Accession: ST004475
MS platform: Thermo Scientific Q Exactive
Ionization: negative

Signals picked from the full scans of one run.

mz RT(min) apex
115.004 15.47 9.9e4
299.006 15.48 3.7e4
100.926 15.48 2.3e4
118.023 15.48 1.6e4
217.105 15.48 1.5e4
102.056 15.49 1.2e5
346.260 15.49 6.5e4
97.041 15.49 5.3e4
352.213 15.49 4.6e4
319.140 15.49 3.4e4
99.020 15.49 3.3e4
307.140 15.49 3.1e4
111.057 15.49 2.7e4
244.119 15.49 2.4e4
138.056 15.49 2.2e4
347.171 15.49 2.1e4
315.145 15.49 2.0e4
276.941 15.49 2.0e4
138.067 15.49 1.9e4
299.150 15.49 1.8e4
211.098 15.49 1.7e4
230.103 15.49 1.7e4
221.155 15.49 1.7e4
316.979 15.49 1.5e4
143.046 15.49 1.5e4
101.036 15.49 1.5e4
279.233 15.50 1.6e4
160.061 15.50 1.5e4
143.916 15.51 1.5e5
132.982 15.51 7.1e4
256.996 15.51 2.9e4
240.947 15.51 2.4e4
159.030 15.51 1.9e4
225.004 15.51 1.4e4
123.858 15.51 1.4e4
116.935 15.52 1.4e5
215.838 15.52 1.2e5
281.249 15.52 8.7e4
191.056 15.52 7.6e4
282.958 15.52 7.2e4
217.836 15.52 6.8e4
301.217 15.52 6.7e4
177.040 15.52 6.4e4
148.033 15.52 6.0e4
299.202 15.52 5.6e4
220.996 15.52 3.5e4
163.061 15.52 2.3e4
301.129 15.52 2.3e4
187.905 15.52 2.2e4
253.217 15.52 2.1e4
216.901 15.52 1.4e4
169.850 15.52 1.4e4
141.071 15.53 1.5e5
269.212 15.53 9.7e4
260.976 15.53 8.4e4
133.051 15.53 7.9e4
173.118 15.53 4.4e4
200.955 15.53 3.4e4
182.010 15.53 2.2e4
165.997 15.53 2.0e4
315.254 15.53 2.0e4
167.046 15.53 1.8e4
227.165 15.53 1.8e4
201.150 15.53 1.6e4
186.085 15.53 1.4e4
179.035 15.53 1.4e4
96.976 15.54 1.5e5
135.051 15.54 4.9e4
96.939 15.55 1.6e5
260.892 15.55 4.3e4
136.892 15.55 3.9e4
320.913 15.55 1.7e4
117.929 15.56 8.2e4
298.932 15.56 6.8e4
254.959 15.56 3.9e4
149.046 15.56 2.5e4
118.999 15.56 2.4e4
358.869 15.56 2.3e4
171.911 15.56 2.1e4
158.993 15.56 1.6e4
212.911 15.56 1.5e4
98.972 15.57 1.4e5
134.895 15.57 1.1e5
163.025 15.57 7.2e4
198.918 15.57 5.8e4
238.910 15.57 3.9e4
195.906 15.57 3.4e4
189.040 15.57 3.1e4
175.025 15.57 2.8e4
118.927 15.57 1.9e4
111.009 15.58 7.6e4
115.921 15.58 3.6e4
236.953 15.58 3.4e4
149.009 15.58 1.8e4
145.014 15.58 1.7e4
478.828 15.58 1.6e4
98.974 15.59 1.2e5
336.887 15.59 9.8e4
254.913 15.59 7.4e4
179.056 15.59 6.7e4
434.864 15.59 4.9e4
116.983 15.59 3.6e4
161.914 15.59 3.5e4
456.846 15.59 3.2e4
197.895 15.59 2.6e4
95.976 15.59 2.3e4
276.895 15.59 2.3e4
158.925 15.59 2.2e4
219.051 15.59 2.2e4
252.924 15.59 1.9e4
454.838 15.59 1.5e4
314.905 15.60 1.4e5
292.923 15.60 8.0e4
412.882 15.60 6.2e4
205.035 15.60 3.2e4
554.823 15.60 2.2e4
174.934 15.60 2.1e4
510.858 15.60 1.5e4
159.965 15.61 1.5e5
140.977 15.62 2.8e4
532.841 15.62 2.5e4
236.903 15.62 2.0e4
78.982 15.63 4.4e4
78.937 15.63 3.9e4
80.963 15.63 2.8e4
97.974 15.63 2.4e4
356.862 15.63 1.8e4
158.127 15.63 1.5e4
175.946 15.63 1.5e4
198.983 15.64 2.1e4
140.964 15.65 1.2e5
118.993 15.66 9.3e4
141.070 15.66 9.1e4
121.039 15.66 6.9e4
156.997 15.66 5.2e4
77.015 15.66 1.7e4
102.028 15.66 1.6e4
119.076 15.67 7.5e4
140.963 15.67 7.1e4
83.050 15.67 1.7e4
136.040 15.69 7.2e4
197.093 15.69 4.3e4
127.051 15.69 3.4e4
112.052 15.69 2.7e4
302.221 15.69 1.4e4
224.166 15.70 1.5e5
297.243 15.70 1.2e5
213.150 15.70 1.1e5
124.052 15.70 9.9e4
124.040 15.70 9.5e4
271.228 15.70 9.0e4
145.087 15.70 8.8e4
242.176 15.70 8.3e4
159.103 15.70 8.2e4
243.124 15.70 8.1e4
346.260 15.70 7.8e4
158.082 15.70 7.5e4
130.051 15.70 7.4e4
215.051 15.70 7.1e4
173.118 15.70 7.0e4
352.213 15.70 6.9e4
167.071 15.70 6.7e4
123.036 15.70 6.1e4
199.134 15.70 5.8e4
187.134 15.70 5.5e4
144.067 15.70 5.5e4
257.139 15.70 5.3e4
241.145 15.70 4.8e4
255.197 15.70 4.7e4
201.150 15.70 4.6e4
241.108 15.70 4.6e4
172.098 15.70 4.5e4
110.036 15.70 4.5e4
305.161 15.70 4.4e4
138.980 15.70 4.4e4
151.051 15.70 4.4e4
217.108 15.70 4.2e4
227.129 15.70 4.1e4
137.061 15.70 4.1e4
235.182 15.70 3.9e4
299.259 15.70 3.6e4
139.051 15.70 3.5e4
92.034 15.70 3.5e4
165.067 15.70 3.4e4
213.113 15.70 3.3e4
227.165 15.70 3.1e4
241.181 15.70 3.0e4
109.030 15.70 2.9e4
301.166 15.70 2.8e4
127.015 15.70 2.8e4
197.082 15.70 2.7e4
154.087 15.70 2.7e4
215.129 15.70 2.6e4
153.067 15.70 2.6e4
138.067 15.70 2.6e4
141.030 15.70 2.4e4
105.955 15.70 2.4e4
83.001 15.70 2.3e4
331.176 15.70 2.3e4
152.072 15.70 2.2e4
299.150 15.70 2.0e4
181.087 15.70 1.9e4
167.046 15.70 1.8e4
200.093 15.70 1.8e4
151.076 15.70 1.7e4
197.118 15.70 1.7e4
315.145 15.70 1.7e4
161.036 15.70 1.7e4
166.087 15.70 1.7e4
319.140 15.70 1.7e4
417.322 15.71 8.1e4
303.233 15.71 3.1e4
282.252 15.71 2.3e4
473.218 15.71 2.2e4
225.062 15.71 1.8e4
390.294 15.72 6.7e4
154.941 15.72 4.0e4
155.063 15.74 4.5e4
95.010 15.74 2.8e4
280.910 15.74 2.6e4
181.947 15.77 4.3e4
199.947 15.77 1.8e4
156.998 15.78 1.4e5
141.071 15.78 1.2e5
271.228 15.80 8.0e4
153.092 15.80 2.2e4
380.869 15.80 2.0e4
270.215 15.80 1.9e4
229.144 15.80 1.8e4
359.171 15.80 1.7e4
225.113 15.80 1.7e4
298.247 15.80 1.6e4
333.156 15.80 1.5e4
91.030 15.80 1.4e4
125.024 15.81 1.4e4
123.036 15.82 5.5e4
92.012 15.82 1.8e4
169.062 15.82 1.4e4
295.264 15.83 2.0e4
96.939 15.84 1.1e5
76.012 15.84 1.8e4
358.887 15.86 1.7e4
257.240 15.86 1.7e4
141.070 15.87 1.2e5
97.000 15.87 1.1e5
155.063 15.87 5.4e4
95.010 15.87 3.5e4
121.039 15.88 8.2e4
80.917 15.88 1.6e4
172.142 15.88 1.4e4
83.050 15.90 1.6e4
317.161 15.92 1.6e4
156.998 15.94 1.6e5
96.960 15.96 1.5e5
119.076 15.97 1.4e5
92.034 15.97 4.8e4
105.019 15.97 4.4e4
291.027 15.97 2.2e4
91.030 15.97 1.5e4
83.001 15.98 2.7e4
83.050 15.98 1.9e4
173.957 15.98 1.5e4
118.993 15.99 1.1e5
122.039 15.99 1.6e4
269.212 16.02 1.3e5
271.228 16.02 9.6e4
124.052 16.02 9.4e4
158.082 16.02 4.2e4
221.155 16.02 2.4e4
138.067 16.02 2.0e4
162.020 16.02 1.8e4
299.150 16.02 1.5e4
154.940 16.03 5.7e4
278.921 16.04 2.1e4
141.071 16.06 1.2e5
97.000 16.06 9.8e4
105.955 16.06 2.3e4
78.981 16.06 2.2e4
85.041 16.06 1.4e4
135.045 16.07 9.7e4
221.067 16.07 3.7e4
119.077 16.09 1.1e5
122.025 16.09 5.8e4
418.326 16.09 1.6e4
217.836 16.09 1.5e4
130.087 16.10 5.5e4
200.943 16.10 5.3e4
179.071 16.10 1.5e4
181.014 16.11 1.4e4
271.228 16.12 8.6e4
120.988 16.12 7.8e4
121.039 16.12 7.2e4
255.197 16.12 2.6e4
227.129 16.12 2.0e4
241.181 16.12 2.0e4
155.046 16.12 2.0e4
200.101 16.12 1.7e4
152.072 16.12 1.5e4
94.951 16.14 3.5e4
155.064 16.15 4.9e4
140.964 16.16 1.1e5
95.011 16.16 3.2e4
83.050 16.22 1.5e4
297.243 16.23 1.6e5
124.052 16.23 1.5e5
124.040 16.23 1.1e5
137.036 16.23 1.1e5
159.103 16.23 9.7e4
158.082 16.23 9.1e4
224.166 16.23 8.7e4
125.036 16.23 7.9e4
346.260 16.23 7.8e4
144.067 16.23 7.7e4
299.259 16.23 6.8e4
173.118 16.23 6.7e4
130.051 16.23 6.3e4
121.039 16.23 5.8e4
172.098 16.23 5.8e4
148.063 16.23 5.4e4
235.182 16.23 5.3e4
215.051 16.23 5.2e4
165.067 16.23 4.8e4
187.134 16.23 4.4e4
255.197 16.23 4.0e4
152.047 16.23 3.9e4
107.036 16.23 3.8e4
201.150 16.23 3.2e4
140.072 16.23 3.0e4
164.072 16.23 3.0e4
227.165 16.23 2.9e4
168.103 16.23 2.9e4
138.067 16.23 2.7e4
239.129 16.23 2.7e4
152.072 16.23 2.5e4
294.179 16.23 2.4e4
154.087 16.23 2.3e4
161.036 16.23 2.2e4
299.150 16.23 2.1e4
141.067 16.23 2.1e4
215.129 16.23 2.1e4
315.145 16.23 2.0e4
153.092 16.23 2.0e4
151.076 16.23 1.8e4
225.150 16.23 1.7e4
197.118 16.23 1.7e4
181.087 16.23 1.7e4
120.057 16.23 1.5e4
78.936 16.24 2.0e4
96.939 16.25 9.2e4
391.021 16.25 7.9e4
291.027 16.25 2.6e4
91.030 16.25 1.6e4
98.974 16.27 5.5e4
116.973 16.27 1.6e4
163.025 16.27 1.5e4
96.939 16.29 8.7e4
97.001 16.29 5.9e4
121.074 16.31 1.3e5
92.034 16.31 7.3e4
120.988 16.31 6.3e4
104.021 16.31 5.1e4
77.015 16.31 4.4e4
89.051 16.31 2.9e4
76.012 16.31 2.2e4
122.039 16.31 2.1e4
152.047 16.31 2.1e4
164.042 16.31 1.8e4
102.028 16.31 1.5e4
159.939 16.32 1.6e4
98.974 16.33 5.0e4
105.017 16.34 1.0e5
119.077 16.34 9.8e4
105.019 16.34 4.2e4
165.038 16.34 3.1e4
88.997 16.34 2.9e4
102.020 16.34 1.6e4
140.964 16.36 8.1e4
96.940 16.36 5.8e4
154.941 16.36 4.5e4
141.070 16.39 1.3e5
97.000 16.39 9.7e4
155.063 16.39 6.3e4
346.260 16.39 5.8e4
98.974 16.39 5.6e4
95.010 16.39 4.0e4
78.981 16.39 1.9e4
83.050 16.39 1.5e4
191.108 16.39 1.4e4
138.067 16.39 1.4e4
121.039 16.43 5.2e4
157.006 16.45 7.1e4
116.973 16.45 1.8e4
83.050 16.45 1.7e4
154.940 16.46 6.5e4
96.960 16.47 1.5e5
118.993 16.47 9.2e4
83.001 16.47 3.1e4
94.951 16.48 3.4e4
98.974 16.51 4.5e4
118.993 16.53 1.0e5
